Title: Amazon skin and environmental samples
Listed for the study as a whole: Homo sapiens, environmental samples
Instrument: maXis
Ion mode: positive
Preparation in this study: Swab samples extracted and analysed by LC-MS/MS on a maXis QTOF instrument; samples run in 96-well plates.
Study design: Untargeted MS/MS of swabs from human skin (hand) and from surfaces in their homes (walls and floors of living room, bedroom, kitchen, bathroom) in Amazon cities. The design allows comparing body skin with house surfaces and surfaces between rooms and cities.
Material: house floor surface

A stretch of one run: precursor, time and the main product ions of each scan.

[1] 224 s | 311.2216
|m/z (Th)|RelativeIntensity|
|:-:|:-:|
|311.2182|100|
|275.2003|52|
|127.0749|49|
|155.1077|45|
|99.0441|40|
|293.1794|39|
|257.1917|36|
|309.1621|35|
|294.2189|35|
|293.2080|35|

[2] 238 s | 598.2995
|m/z (Th)|RelativeIntensity|
|:-:|:-:|
|184.0736|100|
|598.2978|43|
|185.0758|8|
|307.1696|5|
|173.0958|3|
|181.0473|3|
|151.0409|3|
|595.3369|3|
|417.1506|3|
|596.3810|2|

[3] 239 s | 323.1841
|m/z (Th)|RelativeIntensity|
|:-:|:-:|
|323.1814|100|
|307.1814|77|
|321.1733|71|
|289.1853|65|
|287.1670|65|
|277.1460|49|
|149.0934|46|
|153.0924|44|
|109.0642|40|
|305.2173|37|

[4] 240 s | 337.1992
|m/z (Th)|RelativeIntensity|
|:-:|:-:|
|337.1971|100|
|335.1859|34|
|335.1460|13|
|183.1009|10|
|219.1434|9|
|320.1933|9|
|319.1927|7|
|335.2299|7|
|123.0829|7|
|181.1206|7|

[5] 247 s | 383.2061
|m/z (Th)|RelativeIntensity|
|:-:|:-:|
|99.0444|100|
|381.2247|81|
|381.1920|71|
|383.2078|66|
|165.0910|60|
|153.0919|59|
|129.0542|53|
|267.1600|52|
|123.0809|47|
|151.1075|46|

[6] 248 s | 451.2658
|m/z (Th)|RelativeIntensity|
|:-:|:-:|
|451.2663|100|
|449.2524|52|
|125.0945|14|
|165.0932|10|
|433.2612|10|
|268.1624|10|
|267.1587|10|
|245.1461|10|
|415.2383|9|
|417.2680|8|

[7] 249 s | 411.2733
|m/z (Th)|RelativeIntensity|
|:-:|:-:|
|409.2205|100|
|393.2679|96|
|165.0905|80|
|409.2532|75|
|143.1072|70|
|411.2784|52|
|209.1183|52|
|391.2117|50|
|393.2255|50|
|377.2701|47|

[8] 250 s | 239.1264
|m/z (Th)|RelativeIntensity|
|:-:|:-:|
|239.1245|100|
|161.1342|36|
|221.1149|33|
|99.0858|27|
|181.1192|25|
|185.0573|23|
|222.1161|23|
|203.1836|23|
|198.2212|19|
|217.1304|19|

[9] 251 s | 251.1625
|m/z (Th)|RelativeIntensity|
|:-:|:-:|
|251.1618|100|
|81.0722|10|
|145.1014|8|
|235.1694|7|
|91.0529|6|
|217.1596|6|
|235.1312|5|
|125.1012|5|
|121.1033|5|
|95.0492|5|

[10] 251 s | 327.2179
|m/z (Th)|RelativeIntensity|
|:-:|:-:|
|325.1996|100|
|309.2082|97|
|167.1067|95|
|209.1522|81|
|295.1909|77|
|121.0636|60|
|109.0629|58|
|292.1981|57|
|107.0851|55|
|325.1596|51|

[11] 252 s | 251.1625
|m/z (Th)|RelativeIntensity|
|:-:|:-:|
|251.1610|100|
|235.1306|6|
|233.1515|6|
|193.1284|5|
|137.1031|5|
|149.1370|5|
|167.1102|5|
|93.0729|5|
|148.0804|5|
|242.1187|5|

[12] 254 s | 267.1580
|m/z (Th)|RelativeIntensity|
|:-:|:-:|
|267.1562|100|
|249.1483|21|
|149.0964|14|
|127.1126|13|
|209.1174|13|
|147.1191|11|
|147.0805|9|
|189.1323|9|
|175.1137|9|
|159.1191|8|

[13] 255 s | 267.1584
|m/z (Th)|RelativeIntensity|
|:-:|:-:|
|267.1569|100|
|249.1443|25|
|181.1232|18|
|183.1044|14|
|195.1404|12|
|178.1217|11|
|171.1132|11|
|93.0710|11|
|109.0663|11|
|226.1030|9|

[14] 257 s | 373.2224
|m/z (Th)|RelativeIntensity|
|:-:|:-:|
|209.1156|100|
|295.1894|97|
|155.1083|92|
|353.2392|83|
|317.2205|82|
|335.2220|82|
|355.2168|75|
|217.1460|71|
|169.0873|70|
|329.1847|68|

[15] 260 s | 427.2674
|m/z (Th)|RelativeIntensity|
|:-:|:-:|
|427.2669|100|
|409.2629|81|
|227.1362|71|
|109.0646|69|
|165.0911|63|
|395.2753|63|
|409.2286|60|
|377.2319|59|
|393.2635|59|
|425.3063|56|

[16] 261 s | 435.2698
|m/z (Th)|RelativeIntensity|
|:-:|:-:|
|435.2715|100|
|433.2242|10|
|227.1276|10|
|433.2547|10|
|231.1224|7|
|401.2170|7|
|245.1358|6|
|419.2336|6|
|251.1610|5|
|335.1833|5|

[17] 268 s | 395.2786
|m/z (Th)|RelativeIntensity|
|:-:|:-:|
|395.2841|100|
|393.2217|97|
|211.1318|83|
|379.2459|62|
|359.2609|62|
|375.2170|59|
|277.2189|56|
|153.0883|55|
|125.0951|54|
|209.1554|53|

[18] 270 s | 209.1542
|m/z (Th)|RelativeIntensity|
|:-:|:-:|
|209.1558|100|
|133.0994|71|
|125.0612|62|
|99.0466|55|
|193.1603|52|
|93.0692|49|
|151.1135|48|
|153.0920|40|
|173.1399|36|
|175.9054|36|

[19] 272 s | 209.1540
|m/z (Th)|RelativeIntensity|
|:-:|:-:|
|209.1557|100|
|191.1454|33|
|193.1205|31|
|133.1004|30|
|177.0534|30|
|99.0435|30|
|123.0810|29|
|99.0798|27|
|134.0576|24|
|135.1201|23|

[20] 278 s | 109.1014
|m/z (Th)|RelativeIntensity|
|:-:|:-:|
|109.1015|100|
|86.0067|15|

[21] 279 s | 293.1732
|m/z (Th)|RelativeIntensity|
|:-:|:-:|
|293.1724|100|
|95.0841|81|
|123.0417|81|
|163.1179|54|
|275.1659|45|
|274.1915|42|
|151.0991|39|
|173.0988|38|
|109.0667|36|
|111.0814|33|

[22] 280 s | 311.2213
|m/z (Th)|RelativeIntensity|
|:-:|:-:|
|293.2125|100|
|111.0805|87|
|311.2249|85|
|95.0861|73|
|292.1979|72|
|275.1999|71|
|149.0942|69|
|155.1065|69|
|231.1743|63|
|295.1950|48|

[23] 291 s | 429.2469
|m/z (Th)|RelativeIntensity|
|:-:|:-:|
|429.2441|100|
|395.2803|62|
|125.0952|43|
|395.2424|41|
|171.1021|37|
|133.1010|33|
|427.2625|31|
|127.1141|30|
|393.2657|30|
|396.2814|29|

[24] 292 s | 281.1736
|m/z (Th)|RelativeIntensity|
|:-:|:-:|
|263.1617|100|
|107.0864|79|
|93.0716|73|
|153.1255|53|
|211.0728|52|
|121.1045|45|
|151.0783|44|
|119.0828|44|
|205.1197|42|
|149.1322|42|

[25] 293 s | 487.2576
|m/z (Th)|RelativeIntensity|
|:-:|:-:|
|227.1288|100|
|469.2402|76|
|245.1396|69|
|453.3329|62|
|487.2550|55|
|133.1010|54|
|149.0958|53|
|485.2708|46|
|469.3225|43|
|111.0801|39|

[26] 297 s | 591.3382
|m/z (Th)|RelativeIntensity|
|:-:|:-:|
|245.1391|100|
|415.2348|71|
|369.2208|66|
|388.2321|65|
|387.2349|65|
|589.3048|63|
|125.0955|57|
|416.2318|56|
|553.3065|55|
|370.2314|55|

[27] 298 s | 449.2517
|m/z (Th)|RelativeIntensity|
|:-:|:-:|
|449.2523|100|
|447.2411|50|
|447.2702|31|
|245.1393|30|
|289.1419|24|
|209.1176|21|
|429.2520|20|
|175.0706|18|
|360.2526|18|
|401.2441|17|

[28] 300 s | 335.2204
|m/z (Th)|RelativeIntensity|
|:-:|:-:|
|335.2192|100|
|333.2000|13|
|184.0712|13|
|319.2255|11|
|211.0961|11|
|248.1756|11|
|333.1706|10|
|207.1454|10|
|317.2109|10|
|95.0917|10|

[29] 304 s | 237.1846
|m/z (Th)|RelativeIntensity|
|:-:|:-:|
|237.1882|100|
|151.1121|58|
|145.1055|44|
|127.1118|43|
|155.1075|41|
|191.1535|40|
|151.1539|39|
|219.1742|35|
|125.0958|30|
|93.0748|30|

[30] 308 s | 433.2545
|m/z (Th)|RelativeIntensity|
|:-:|:-:|
|433.2541|100|
|161.0985|7|
|227.1306|7|
|415.2359|7|
|331.2227|6|
|431.2461|6|
|113.0984|6|
|105.0705|6|
|259.1768|5|
|261.1532|5|

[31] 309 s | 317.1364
|m/z (Th)|RelativeIntensity|
|:-:|:-:|
|317.1367|100|
|151.1021|13|
|139.1122|8|
|123.0800|8|
|230.1234|7|
|191.0711|7|
|200.0867|7|
|194.1059|7|
|169.1192|7|
|281.2158|6|

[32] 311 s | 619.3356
|m/z (Th)|RelativeIntensity|
|:-:|:-:|
|227.1286|100|
|617.3593|59|
|413.2177|53|
|431.2291|47|
|415.2304|43|
|601.3184|36|
|432.2266|35|
|125.0959|28|
|401.2155|27|
|583.3154|24|

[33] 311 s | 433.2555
|m/z (Th)|RelativeIntensity|
|:-:|:-:|
|433.2570|100|
|95.0511|11|
|431.2456|11|
|225.1087|10|
|165.0898|10|
|167.1061|8|
|413.2518|8|
|395.2918|8|
|227.1289|7|
|163.1085|7|

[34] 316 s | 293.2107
|m/z (Th)|RelativeIntensity|
|:-:|:-:|
|121.1011|100|
|277.2167|94|
|239.2012|77|
|261.1481|69|
|275.2021|69|
|167.1164|64|
|135.1166|63|
|175.0914|63|
|276.2043|63|
|117.0737|62|

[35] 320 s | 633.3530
|m/z (Th)|RelativeIntensity|
|:-:|:-:|
|227.1284|100|
|445.2428|62|
|615.3383|59|
|633.3606|53|
|171.1001|47|
|631.3434|44|
|427.2342|41|
|125.0965|39|
|397.2234|36|
|415.2321|36|

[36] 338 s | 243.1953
|m/z (Th)|RelativeIntensity|
|:-:|:-:|
|243.1927|100|
|99.0818|57|
|99.0420|56|
|189.1632|36|
|85.0690|26|
|211.1636|25|
|173.1344|24|
|187.0827|24|
|98.0731|22|
|128.1141|22|

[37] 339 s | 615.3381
|m/z (Th)|RelativeIntensity|
|:-:|:-:|
|579.3112|100|
|239.1241|85|
|615.3459|74|
|171.1030|70|
|227.1324|67|
|253.1437|66|
|613.3418|64|
|383.2052|64|
|125.0976|59|
|409.2200|58|

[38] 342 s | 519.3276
|m/z (Th)|RelativeIntensity|
|:-:|:-:|
|519.3258|100|
|517.3076|32|
|517.3501|32|
|145.1011|30|
|95.0864|30|
|503.3498|30|
|161.0988|25|
|203.1316|25|
|123.1160|25|
|143.1062|24|

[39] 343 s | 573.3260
|m/z (Th)|RelativeIntensity|
|:-:|:-:|
|555.3150|100|
|313.2734|92|
|125.0946|89|
|385.2199|84|
|227.1283|82|
|171.1030|77|
|213.1120|65|
|415.2395|50|
|571.3328|49|
|187.1116|49|

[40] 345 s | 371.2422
|m/z (Th)|RelativeIntensity|
|:-:|:-:|
|371.2427|100|
|97.1010|36|
|125.0974|35|
|127.1121|32|
|189.1141|29|
|95.0841|23|
|171.1020|19|
|369.2202|19|
|335.2913|19|
|85.0305|17|

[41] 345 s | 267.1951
|m/z (Th)|RelativeIntensity|
|:-:|:-:|
|267.1933|100|
|251.2020|54|
|155.1082|53|
|249.1836|49|
|163.1174|28|
|152.0891|28|
|83.0875|25|
|85.1002|25|
|233.1976|25|
|151.1128|24|

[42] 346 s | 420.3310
|m/z (Th)|RelativeIntensity|
|:-:|:-:|
|420.3326|100|
|162.0763|25|
|132.0686|12|
|135.0807|12|
|102.0552|12|
|133.1027|12|
|402.3211|12|
|405.3130|11|
|418.2736|11|
|118.0861|11|

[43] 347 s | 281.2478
|m/z (Th)|RelativeIntensity|
|:-:|:-:|
|245.2260|100|
|95.0870|94|
|135.1182|84|
|263.2352|75|
|281.2498|73|
|97.1002|68|
|133.1019|62|
|111.1163|61|
|139.1487|58|
|142.0894|49|

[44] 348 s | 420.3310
|m/z (Th)|RelativeIntensity|
|:-:|:-:|
|420.3308|100|
|120.0653|44|
|116.0705|31|
|401.2688|30|
|161.1341|25|
|385.2743|24|
|418.2904|22|
|113.1006|21|
|383.2985|20|
|375.2610|20|

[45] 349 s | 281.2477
|m/z (Th)|RelativeIntensity|
|:-:|:-:|
|263.2378|100|
|95.0890|58|
|245.2251|58|
|100.0776|53|
|119.0892|52|
|265.1832|51|
|139.1090|50|
|111.1171|48|
|163.1477|48|
|223.1384|45|

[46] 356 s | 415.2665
|m/z (Th)|RelativeIntensity|
|:-:|:-:|
|415.2668|100|
|207.0993|10|
|125.0967|10|
|413.2718|7|
|135.0784|6|
|133.0895|6|
|413.3141|6|
|243.1653|6|
|97.0677|5|
|121.1026|5|

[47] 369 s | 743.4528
|m/z (Th)|RelativeIntensity|
|:-:|:-:|
|415.2310|100|
|227.1296|87|
|741.4142|56|
|184.0741|50|
|707.4367|41|
|537.3383|40|
|743.4460|40|
|228.1333|39|
|741.4489|39|
|398.2236|36|

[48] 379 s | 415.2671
|m/z (Th)|RelativeIntensity|
|:-:|:-:|
|415.2664|100|
|397.2968|10|
|185.1303|8|
|357.2577|6|
|413.3405|5|
|143.0729|5|
|187.1470|5|
|377.3206|5|
|399.2478|5|
|193.1616|5|

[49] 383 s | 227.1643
|m/z (Th)|RelativeIntensity|
|:-:|:-:|
|227.1611|100|
|127.1102|43|
|209.1558|34|
|123.0826|31|
|85.1020|21|
|107.0874|20|
|111.0905|19|
|192.1884|18|
|91.0548|18|
|105.9384|17|

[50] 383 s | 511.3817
|m/z (Th)|RelativeIntensity|
|:-:|:-:|
|511.3786|100|
|221.1379|41|
|177.1106|40|
|493.3230|37|
|99.0436|34|
|89.0598|30|
|125.0611|28|
|161.1181|27|
|391.2982|27|
|495.3379|27|

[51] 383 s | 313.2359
|m/z (Th)|RelativeIntensity|
|:-:|:-:|
|313.2347|100|
|297.2366|32|
|109.1004|24|
|277.2199|19|
|143.0840|19|
|251.2008|19|
|295.2260|18|
|311.3417|15|
|155.1088|15|
|91.0539|15|

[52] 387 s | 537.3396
|m/z (Th)|RelativeIntensity|
|:-:|:-:|
|537.3397|100|
|227.1288|20|
|534.3646|11|
|125.0984|10|
|153.0886|9|
|151.1135|9|
|155.1122|8|
|189.1100|8|
|183.1371|7|
|199.1262|7|

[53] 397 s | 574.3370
|m/z (Th)|RelativeIntensity|
|:-:|:-:|
|279.1602|100|
|149.0235|67|
|205.0867|43|
|301.1424|23|
|437.2061|19|
|280.1640|14|
|206.0906|9|
|293.2081|7|
|437.7090|6|
|251.0754|5|

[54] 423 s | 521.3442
|m/z (Th)|RelativeIntensity|
|:-:|:-:|
|521.3445|100|
|519.3240|7|
|518.3642|6|
|313.2318|5|
|149.0971|5|
|519.3702|5|
|505.3540|4|
|479.3126|4|
|123.0771|4|
|421.2187|4|

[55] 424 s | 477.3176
|m/z (Th)|RelativeIntensity|
|:-:|:-:|
|477.3183|100|
|209.1918|9|
|191.1786|9|
|475.2989|5|
|475.3270|5|
|415.3570|5|
|135.1141|4|
|417.2902|4|
|459.3031|4|
|189.1596|4|

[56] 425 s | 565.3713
|m/z (Th)|RelativeIntensity|
|:-:|:-:|
|565.3716|100|
|383.3312|88|
|384.3353|30|
|563.3568|24|
|401.3433|8|
|385.3387|8|
|121.1018|5|
|562.3798|5|
|563.3055|4|
|270.2753|4|

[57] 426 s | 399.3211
|m/z (Th)|RelativeIntensity|
|:-:|:-:|
|191.1792|100|
|195.1376|74|
|209.1546|68|
|149.1342|67|
|109.1048|62|
|95.0854|59|
|249.1853|52|
|175.1484|47|
|147.1166|47|
|199.0721|44|

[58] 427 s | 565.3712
|m/z (Th)|RelativeIntensity|
|:-:|:-:|
|565.3713|100|
|563.3509|39|
|383.3306|15|
|384.3338|14|
|175.0784|6|
|465.2334|5|
|401.3417|5|
|352.3201|5|
|320.2265|4|
|315.1892|4|

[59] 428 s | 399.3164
|m/z (Th)|RelativeIntensity|
|:-:|:-:|
|399.3106|100|
|203.1837|23|
|191.1763|21|
|299.1664|18|
|201.1654|15|
|384.2919|13|
|171.1055|13|
|175.1428|13|
|107.0874|13|
|135.1120|13|

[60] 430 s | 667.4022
|m/z (Th)|RelativeIntensity|
|:-:|:-:|
|667.4023|100|
|665.4224|10|
|184.0718|8|
|227.1293|7|
|664.4630|7|
|581.2792|5|
|413.3845|5|
|649.4245|4|
|109.1025|4|
|149.1297|4|

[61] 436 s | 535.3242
|m/z (Th)|RelativeIntensity|
|:-:|:-:|
|535.3247|100|
|533.3732|8|
|532.3829|6|
|231.1359|4|
|193.1267|4|
|171.1028|4|
|277.1493|3|
|449.2217|3|
|517.3032|3|
|518.3770|3|

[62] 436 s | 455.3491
|m/z (Th)|RelativeIntensity|
|:-:|:-:|
|455.3436|100|
|207.1733|39|
|227.1827|37|
|439.3463|28|
|453.3362|27|
|229.1563|25|
|175.1493|22|
|159.0815|21|
|137.1312|20|
|285.2231|19|

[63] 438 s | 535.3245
|m/z (Th)|RelativeIntensity|
|:-:|:-:|
|535.3250|100|
|532.3891|9|
|533.3704|6|
|191.1837|5|
|382.3126|5|
|281.1748|5|
|311.2469|4|
|419.7342|4|
|177.1598|3|
|133.0878|3|

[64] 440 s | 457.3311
|m/z (Th)|RelativeIntensity|
|:-:|:-:|
|457.3375|100|
|455.3456|50|
|411.3236|37|
|109.0995|34|
|135.0438|29|
|112.0481|27|
|163.1500|26|
|109.0664|25|
|437.3402|24|
|153.0541|23|

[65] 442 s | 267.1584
|m/z (Th)|RelativeIntensity|
|:-:|:-:|
|267.1561|100|
|172.0950|14|
|98.9845|9|
|211.1077|9|
|137.1375|8|
|126.1015|8|
|207.1043|8|
|208.1441|8|
|259.7353|7|
|180.1145|7|

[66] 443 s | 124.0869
|m/z (Th)|RelativeIntensity|
|:-:|:-:|
|124.0867|100|
|123.0944|52|
|123.9622|12|
|124.0350|11|
|123.1167|9|

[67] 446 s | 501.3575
|m/z (Th)|RelativeIntensity|
|:-:|:-:|
|501.3514|100|
|135.0483|67|
|499.3635|57|
|473.3614|53|
|137.0585|49|
|181.0850|44|
|203.1730|43|
|135.1148|41|
|485.3448|41|
|225.1107|38|

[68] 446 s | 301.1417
|m/z (Th)|RelativeIntensity|
|:-:|:-:|
|301.1379|100|
|123.1166|32|
|253.2519|30|
|145.1013|24|
|149.1402|21|
|201.1567|21|
|281.2433|20|
|246.0350|19|
|282.2491|19|
|235.2481|18|

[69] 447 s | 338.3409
|m/z (Th)|RelativeIntensity|
|:-:|:-:|
|338.3386|100|
|109.0991|24|
|151.0960|18|
|135.1163|18|
|303.3086|16|
|139.1497|14|
|163.1591|13|
|165.0743|13|
|86.0601|13|
|169.1605|13|

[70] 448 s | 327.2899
|m/z (Th)|RelativeIntensity|
|:-:|:-:|
|327.2935|100|
|127.1103|45|
|291.2704|38|
|135.1186|36|
|309.2831|35|
|95.0858|31|
|143.1435|29|
|169.1269|28|
|325.2678|28|
|310.1992|27|

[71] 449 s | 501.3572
|m/z (Th)|RelativeIntensity|
|:-:|:-:|
|499.3681|100|
|441.3397|75|
|443.3042|54|
|313.2753|47|
|135.1190|45|
|209.1328|42|
|142.0835|40|
|267.1500|39|
|483.3367|38|
|465.3125|36|

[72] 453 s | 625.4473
|m/z (Th)|RelativeIntensity|
|:-:|:-:|
|625.4512|100|
|607.4334|24|
|215.1465|21|
|419.3296|19|
|437.3419|18|
|420.3360|16|
|229.1602|15|
|241.1601|14|
|608.4374|14|
|581.4135|13|

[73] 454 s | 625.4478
|m/z (Th)|RelativeIntensity|
|:-:|:-:|
|625.4552|100|
|215.1454|22|
|607.4316|20|
|437.3443|16|
|611.4684|16|
|419.3277|15|
|608.4378|14|
|282.2788|12|
|297.2274|11|
|241.1609|10|

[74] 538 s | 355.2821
|m/z (Th)|RelativeIntensity|
|:-:|:-:|
|355.2830|100|
|135.1223|3|
|81.0704|2|
|337.2780|2|
|226.1897|2|
|339.1719|2|
|353.1988|2|
|335.1783|2|
|113.1302|2|
|99.0541|2|

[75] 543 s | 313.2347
|m/z (Th)|RelativeIntensity|
|:-:|:-:|
|313.2352|100|
|311.1890|10|
|311.2550|7|
|211.1003|6|
|95.0841|6|
|153.1305|6|
|276.1673|6|
|213.1158|6|
|267.1503|6|
|164.1512|5|

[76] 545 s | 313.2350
|m/z (Th)|RelativeIntensity|
|:-:|:-:|
|313.2361|100|
|311.1895|6|
|127.1127|5|
|163.1493|5|
|311.2563|5|
|140.1154|4|
|295.1931|4|
|187.1510|4|
|224.1078|4|
|152.0598|4|

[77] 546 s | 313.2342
|m/z (Th)|RelativeIntensity|
|:-:|:-:|
|313.2353|100|
|214.1585|12|
|193.1682|11|
|295.1866|10|
|259.2871|10|
|201.0413|10|
|311.1911|9|
|238.1203|9|
|150.1390|8|
|154.0963|8|

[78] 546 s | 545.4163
|m/z (Th)|RelativeIntensity|
|:-:|:-:|
|545.4161|100|
|543.4099|11|
|269.2437|11|
|245.1287|8|
|531.4598|6|
|361.1891|6|
|139.0771|5|
|215.1371|5|
|152.1161|5|
|149.1419|5|

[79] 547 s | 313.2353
|m/z (Th)|RelativeIntensity|
|:-:|:-:|
|313.2355|100|
|109.1027|15|
|214.0247|9|
|213.1270|8|
|164.0952|7|
|308.9473|7|
|115.9579|7|
|126.0904|7|
|311.2513|7|
|188.0631|7|

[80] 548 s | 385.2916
|m/z (Th)|RelativeIntensity|
|:-:|:-:|
|385.2915|100|
|383.2703|13|
|245.2283|5|
|301.1420|5|
|349.2112|5|
|383.2265|4|
|111.1158|4|
|213.1618|4|
|311.1736|4|
|250.1403|4|

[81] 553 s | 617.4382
|m/z (Th)|RelativeIntensity|
|:-:|:-:|
|617.4387|100|
|615.4237|30|
|333.1728|14|
|615.4629|12|
|614.4765|11|
|177.1124|8|
|411.3531|8|
|409.3407|5|
|579.5040|5|
|561.4280|5|

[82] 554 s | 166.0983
|m/z (Th)|RelativeIntensity|
|:-:|:-:|
|166.0992|100|
|124.0872|62|
|125.0803|30|
|140.0871|16|
|149.0738|13|
|84.0545|13|
|108.0029|12|
|150.0465|12|
|123.0904|11|
|124.0185|10|

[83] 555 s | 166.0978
|m/z (Th)|RelativeIntensity|
|:-:|:-:|
|166.0991|100|
|124.0880|40|
|125.0833|21|
|95.0880|14|
|120.0393|12|
|149.1031|11|
|123.0771|10|
|164.1231|9|
|149.0254|9|
|149.0569|9|

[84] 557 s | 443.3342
|m/z (Th)|RelativeIntensity|
|:-:|:-:|
|443.3330|100|
|441.2968|12|
|441.3586|7|
|441.1865|7|
|137.0984|6|
|441.3380|6|
|107.0875|5|
|129.1040|5|
|141.0936|5|
|296.0920|5|

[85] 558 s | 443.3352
|m/z (Th)|RelativeIntensity|
|:-:|:-:|
|443.3348|100|
|399.2616|8|
|441.3054|8|
|441.3634|7|
|403.2180|6|
|273.1265|6|
|441.1894|6|
|221.1534|5|
|205.1864|5|
|234.1186|5|

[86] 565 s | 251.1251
|m/z (Th)|RelativeIntensity|
|:-:|:-:|
|251.1286|100|
|172.0988|18|
|195.1546|17|
|249.1417|13|
|141.1056|12|
|249.1104|11|
|151.1078|11|
|171.0615|11|
|123.1148|11|
|190.1163|4|

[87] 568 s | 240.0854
|m/z (Th)|RelativeIntensity|
|:-:|:-:|
|172.0954|100|
|240.0876|87|
|180.0586|62|
|158.0804|40|
|87.0420|38|
|179.0065|35|
|173.1007|35|
|99.0443|34|
|196.1026|33|
|222.1153|31|

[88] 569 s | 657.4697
|m/z (Th)|RelativeIntensity|
|:-:|:-:|
|657.4684|100|
|401.2309|88|
|655.5077|44|
|402.2357|28|
|654.4980|26|
|411.3683|19|
|399.2729|14|
|638.5255|11|
|640.2547|11|
|655.4373|11|

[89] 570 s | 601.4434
|m/z (Th)|RelativeIntensity|
|:-:|:-:|
|601.4418|100|
|317.1733|80|
|318.1751|31|
|411.3646|25|
|599.4858|17|
|412.3687|16|
|599.4329|13|
|598.8940|11|
|319.1888|10|
|598.3953|10|

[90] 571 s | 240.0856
|m/z (Th)|RelativeIntensity|
|:-:|:-:|
|172.0976|100|
|240.0851|50|
|175.1574|21|
|152.0328|20|
|149.0983|19|
|221.1150|19|
|173.1033|19|
|212.1183|19|
|158.0827|18|
|137.0869|17|

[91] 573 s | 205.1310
|m/z (Th)|RelativeIntensity|
|:-:|:-:|
|205.1328|100|
|130.0863|52|
|144.1024|49|
|148.0820|34|
|101.0595|31|
|149.0231|29|
|87.0461|28|
|159.0415|28|
|164.0825|28|
|159.0190|26|

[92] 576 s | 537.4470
|m/z (Th)|RelativeIntensity|
|:-:|:-:|
|537.4488|100|
|311.2195|33|
|308.1579|5|
|535.4264|5|
|535.3328|5|
|307.1537|5|
|312.2224|5|
|283.1880|4|
|295.1519|4|
|279.2780|4|

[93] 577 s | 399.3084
|m/z (Th)|RelativeIntensity|
|:-:|:-:|
|399.3091|100|
|299.1658|3|
|397.2977|2|
|199.0735|2|
|101.0964|1|
|300.1665|1|
|97.0639|1|
|95.0880|1|
|363.2512|1|
|246.1912|1|

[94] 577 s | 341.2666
|m/z (Th)|RelativeIntensity|
|:-:|:-:|
|341.2664|100|
|339.2532|11|
|148.9939|5|
|198.0981|5|
|301.1371|4|
|339.3369|4|
|163.0756|3|
|229.1084|3|
|282.2762|3|
|81.0704|3|

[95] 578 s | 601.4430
|m/z (Th)|RelativeIntensity|
|:-:|:-:|
|601.4429|100|
|317.1724|81|
|319.1869|33|
|599.4219|32|
|411.3652|23|
|318.1734|21|
|598.8968|17|
|598.3823|13|
|598.4680|12|
|598.4116|12|

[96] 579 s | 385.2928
|m/z (Th)|RelativeIntensity|
|:-:|:-:|
|385.2942|100|
|383.2821|14|
|383.3228|11|
|95.0900|5|
|161.0964|4|
|107.9688|4|
|362.6757|4|
|383.4440|4|
|192.1501|4|
|190.1080|3|

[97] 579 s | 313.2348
|m/z (Th)|RelativeIntensity|
|:-:|:-:|
|313.2352|100|
|311.2571|7|
|248.1949|6|
|311.1878|5|
|166.0953|4|
|211.1524|4|
|219.1359|4|
|297.1434|4|
|198.0143|4|
|86.0566|4|

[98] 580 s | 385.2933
|m/z (Th)|RelativeIntensity|
|:-:|:-:|
|385.2929|100|
|383.2771|10|
|383.3235|5|
|350.1818|5|
|215.0849|4|
|227.1328|4|
|268.1555|4|
|235.1206|4|
|229.1928|4|
|204.9132|3|

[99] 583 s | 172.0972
|m/z (Th)|RelativeIntensity|
|:-:|:-:|
|172.0985|100|
|87.0434|65|
|86.0622|39|
|115.1183|26|
|85.0967|25|
|139.9909|25|

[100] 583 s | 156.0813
|m/z (Th)|RelativeIntensity|
|:-:|:-:|
|156.0815|100|
|124.0762|24|
